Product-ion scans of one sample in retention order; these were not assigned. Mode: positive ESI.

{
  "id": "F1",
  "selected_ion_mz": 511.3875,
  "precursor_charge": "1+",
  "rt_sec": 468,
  "x": [452.2805, 451.3495, 210.0407, 492.5723, 192.0920, 453.2349, 211.0582, 493.5154],
  "I": [100, 5, 5, 3, 2, 2, 2, 2]
}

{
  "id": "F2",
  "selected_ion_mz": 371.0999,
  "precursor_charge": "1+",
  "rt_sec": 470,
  "x": [285.0095, 355.0696, 266.9988, 281.0511, 149.0446, 299.0612, 268.9780, 339.0379, 91.0568, 167.0561],
  "I": [100, 85, 59, 11, 7, 6, 5, 4, 1, 1]
}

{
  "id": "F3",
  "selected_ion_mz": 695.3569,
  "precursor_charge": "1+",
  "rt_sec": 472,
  "x": [686.7858, 658.5315, 656.8039, 676.4366, 582.0928, 635.4041, 455.0190, 552.4282, 268.1323, 631.2265, 429.4305, 663.2928, 589.4329, 585.3188],
  "I": [100, 67, 45, 30, 26, 16, 15, 14, 9, 9, 8, 8, 7, 7]
}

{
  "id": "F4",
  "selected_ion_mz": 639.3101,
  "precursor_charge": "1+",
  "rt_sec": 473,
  "x": [583.2484, 527.1860, 582.2457, 639.3120, 526.1838, 394.0895, 395.0915, 393.0869, 338.0265, 337.0234, 471.1233, 339.0287, 470.1212, 525.1774],
  "I": [100, 29, 22, 17, 14, 8, 7, 4, 3, 3, 3, 2, 2, 2]
}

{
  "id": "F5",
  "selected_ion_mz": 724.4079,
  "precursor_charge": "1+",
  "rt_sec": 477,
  "x": [638.2628, 659.2565, 573.2327, 706.4257, 637.3122, 660.1633, 692.6159, 650.6042, 664.4085, 695.6719, 665.2659, 468.2670, 309.0753, 267.0779],
  "I": [100, 43, 28, 25, 21, 20, 19, 18, 18, 14, 13, 12, 11, 11]
}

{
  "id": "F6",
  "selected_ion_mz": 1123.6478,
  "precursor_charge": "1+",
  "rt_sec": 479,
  "x": [487.1841, 469.3356, 346.1917, 1038.6251, 988.3373, 1115.0264, 444.6677, 345.3487, 999.3781, 1039.3877, 792.0067, 692.4537, 1005.2630, 457.2173],
  "I": [100, 32, 15, 6, 4, 3, 2, 2, 2, 2, 2, 2, 2, 1]
}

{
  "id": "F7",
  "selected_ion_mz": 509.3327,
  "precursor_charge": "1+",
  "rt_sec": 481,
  "x": [448.1919, 466.2021, 491.2164, 447.4171, 465.4003, 386.2024],
  "I": [100, 79, 17, 2, 2, 1]
}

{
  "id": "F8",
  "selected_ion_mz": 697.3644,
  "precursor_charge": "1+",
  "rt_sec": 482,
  "x": [637.2841, 659.2327, 638.3403, 660.2976, 636.6566, 680.4016, 679.3947, 667.2917, 688.8517, 573.3022, 639.4346, 467.2665, 627.4393, 509.3023],
  "I": [100, 16, 10, 7, 5, 5, 4, 3, 2, 2, 2, 1, 1, 1]
}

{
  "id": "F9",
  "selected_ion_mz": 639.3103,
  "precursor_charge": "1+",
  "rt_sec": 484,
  "x": [583.2487, 527.1862, 582.2460, 639.3122, 526.1838, 394.0897, 395.0919, 393.0864, 338.0271, 337.0238, 471.1245, 339.0277, 525.1761, 470.1222],
  "I": [100, 29, 21, 16, 13, 9, 7, 4, 3, 3, 3, 2, 1, 1]
}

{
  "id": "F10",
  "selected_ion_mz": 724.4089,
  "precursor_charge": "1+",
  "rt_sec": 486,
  "x": [588.3318, 706.4330, 707.4319, 692.4274, 638.0186, 626.4771, 664.1551, 453.1306, 639.3472, 604.3146, 427.8229, 557.2776, 518.2281, 691.2819],
  "I": [100, 50, 33, 33, 31, 28, 27, 27, 25, 24, 24, 23, 21, 20]
}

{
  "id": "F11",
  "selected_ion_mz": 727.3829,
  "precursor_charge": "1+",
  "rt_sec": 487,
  "x": [669.3307, 613.2679, 670.3344, 369.1822, 614.2722, 557.2054, 370.1853, 313.1194, 558.2091, 671.3417, 727.3848, 615.2772, 283.1093, 181.0262],
  "I": [100, 83, 51, 44, 38, 23, 11, 8, 8, 6, 5, 4, 3, 3]
}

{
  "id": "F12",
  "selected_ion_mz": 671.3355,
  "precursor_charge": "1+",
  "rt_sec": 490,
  "x": [615.2746, 370.1855, 671.3379, 559.2117, 371.1879, 614.2721, 369.1823, 558.2099, 314.1233, 181.0260, 313.1197, 315.1254, 283.1093, 284.1124],
  "I": [100, 65, 58, 45, 44, 43, 42, 30, 18, 18, 16, 11, 7, 7]
}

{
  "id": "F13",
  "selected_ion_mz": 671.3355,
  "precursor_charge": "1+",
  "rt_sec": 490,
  "x": [615.1877, 614.3079, 613.4166, 370.1543, 558.1783, 559.1879, 369.1519, 371.1461, 557.1879],
  "I": [100, 91, 14, 7, 7, 6, 5, 3, 2]
}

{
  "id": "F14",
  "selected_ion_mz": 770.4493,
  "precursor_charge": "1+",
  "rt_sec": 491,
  "x": [669.2386, 670.1859, 671.4020],
  "I": [100, 2, 2]
}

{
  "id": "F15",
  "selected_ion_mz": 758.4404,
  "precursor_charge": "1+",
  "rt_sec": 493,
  "x": [671.2436, 670.2396, 669.2314, 280.9592, 741.4556],
  "I": [100, 36, 16, 1, 1]
}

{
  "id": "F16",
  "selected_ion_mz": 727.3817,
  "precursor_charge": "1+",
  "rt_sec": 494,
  "x": [669.3311, 613.2677, 369.1815, 557.1992, 727.3770, 503.1935, 717.1915, 313.1194, 127.0191, 487.9938, 465.7207, 568.9243, 467.0236, 258.7914],
  "I": [100, 75, 25, 17, 8, 8, 7, 7, 6, 6, 6, 6, 6, 6]
}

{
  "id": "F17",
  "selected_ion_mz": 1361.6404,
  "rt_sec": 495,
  "x": [692.2394, 691.2481, 693.2371],
  "I": [100, 67, 61]
}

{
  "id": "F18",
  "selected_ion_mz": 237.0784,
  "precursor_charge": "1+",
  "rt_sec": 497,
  "x": [219.2182, 104.1129, 191.0871, 179.0103, 223.2435, 206.7817, 123.1453, 153.0290, 148.1239, 163.0654, 171.1092, 135.1541, 137.0327],
  "I": [100, 37, 20, 18, 12, 11, 6, 6, 5, 4, 3, 3, 3]
}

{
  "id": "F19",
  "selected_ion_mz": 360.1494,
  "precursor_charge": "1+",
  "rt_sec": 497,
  "x": [343.1162, 311.1971, 316.7050, 347.2477, 300.9696, 132.0952, 307.3536, 98.9891, 301.7999, 213.0882, 340.2389, 295.1150, 226.2231, 205.1873],
  "I": [100, 86, 20, 19, 16, 16, 15, 15, 13, 13, 12, 10, 9, 6]
}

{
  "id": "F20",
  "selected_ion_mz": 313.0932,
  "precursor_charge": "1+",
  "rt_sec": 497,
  "x": [227.0393, 226.0434, 225.0420, 243.0344, 242.0383, 209.0287, 241.0376, 208.0324, 224.0274, 223.0273, 207.0322, 107.0522, 181.0261, 211.0084],
  "I": [100, 71, 71, 55, 40, 39, 36, 30, 30, 29, 27, 21, 14, 8]
}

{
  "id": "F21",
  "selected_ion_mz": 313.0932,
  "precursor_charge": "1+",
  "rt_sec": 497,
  "x": [313.0893, 224.9998, 209.1419, 257.2177, 227.0681, 222.9643, 224.0112, 208.0606, 83.0738, 207.0834, 242.0311, 243.0720, 211.0390, 241.0997],
  "I": [100, 40, 36, 23, 22, 16, 14, 11, 10, 9, 7, 7, 7, 5]
}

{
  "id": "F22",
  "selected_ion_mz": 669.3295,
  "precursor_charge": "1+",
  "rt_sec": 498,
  "x": [369.1824, 613.2683, 557.2061, 669.3314, 313.1198, 181.0260, 283.1091, 245.0939, 501.1430, 383.1977, 339.1721, 353.1879, 189.0311, 227.0468],
  "I": [100, 99, 53, 46, 29, 18, 11, 7, 4, 3, 3, 3, 3, 2]
}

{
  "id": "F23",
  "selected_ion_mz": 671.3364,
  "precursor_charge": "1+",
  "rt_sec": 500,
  "x": [615.2749, 370.1857, 671.3383, 559.2120, 614.2723, 369.1825, 371.1883, 558.2097, 314.1233, 181.0261, 313.1201, 315.1253, 284.1128, 557.2078],
  "I": [100, 65, 58, 47, 44, 43, 42, 31, 19, 18, 16, 9, 6, 6]
}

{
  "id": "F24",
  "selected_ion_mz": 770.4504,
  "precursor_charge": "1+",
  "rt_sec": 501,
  "x": [669.3055, 671.2528, 761.8391, 753.5407, 711.4740, 597.4562, 440.4451, 728.1491, 251.2528, 451.3665, 670.4961, 752.6677, 527.2811, 613.2454],
  "I": [100, 3, 3, 3, 3, 2, 2, 2, 2, 2, 2, 2, 2, 2]
}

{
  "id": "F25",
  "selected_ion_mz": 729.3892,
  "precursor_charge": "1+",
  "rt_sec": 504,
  "x": [671.2707, 670.3071, 669.2625, 711.3627, 643.9806, 593.0236, 625.3177, 712.4834, 645.1413, 311.3098, 683.6077],
  "I": [100, 27, 4, 4, 2, 1, 1, 1, 1, 1, 1]
}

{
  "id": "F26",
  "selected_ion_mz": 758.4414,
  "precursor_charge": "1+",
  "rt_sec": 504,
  "x": [671.2167, 670.3107, 669.3574, 281.0644, 758.4356, 741.5052, 283.1709, 503.1167, 673.2931, 700.3245, 740.5753, 428.6815, 698.2432, 699.2353],
  "I": [100, 26, 24, 16, 14, 14, 10, 9, 8, 7, 7, 6, 5, 4]
}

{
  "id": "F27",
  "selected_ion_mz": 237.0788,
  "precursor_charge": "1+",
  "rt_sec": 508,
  "x": [219.1586, 179.1094, 135.0485, 195.0682, 191.1272, 105.0614, 177.1664, 127.0913, 209.1883, 201.2253, 123.0659, 109.0412, 125.1029, 220.1417],
  "I": [100, 35, 14, 12, 12, 10, 8, 7, 7, 6, 6, 6, 5, 5]
}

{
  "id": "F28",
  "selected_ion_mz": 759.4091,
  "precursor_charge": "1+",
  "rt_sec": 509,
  "x": [401.2086, 402.2117, 702.3590, 245.0939, 241.0624, 246.0966, 189.0304, 646.2788, 604.1072, 326.9760, 498.9503, 482.8242, 317.7155, 685.4973],
  "I": [100, 92, 26, 25, 16, 11, 8, 5, 4, 4, 4, 4, 3, 3]
}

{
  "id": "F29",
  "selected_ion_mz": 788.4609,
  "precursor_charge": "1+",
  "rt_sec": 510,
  "x": [401.2083, 245.0933, 701.3520, 241.0619, 371.1991, 189.0322, 458.9385, 407.2498, 662.6182, 301.1560, 306.2256, 615.1040, 674.1586, 254.3191],
  "I": [100, 20, 10, 10, 4, 3, 2, 2, 2, 2, 2, 2, 2, 2]
}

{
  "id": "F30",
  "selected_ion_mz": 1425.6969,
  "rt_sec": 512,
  "x": [724.3259, 723.3167, 725.3050],
  "I": [100, 65, 64]
}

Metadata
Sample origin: Homo sapiens
Acquired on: LTQ Velos ETD
Clinical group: undiagnosed disease patient or family member
Method: lipidomics LC-MS/MS positive mode
Material: cerebrospinal fluid
Title: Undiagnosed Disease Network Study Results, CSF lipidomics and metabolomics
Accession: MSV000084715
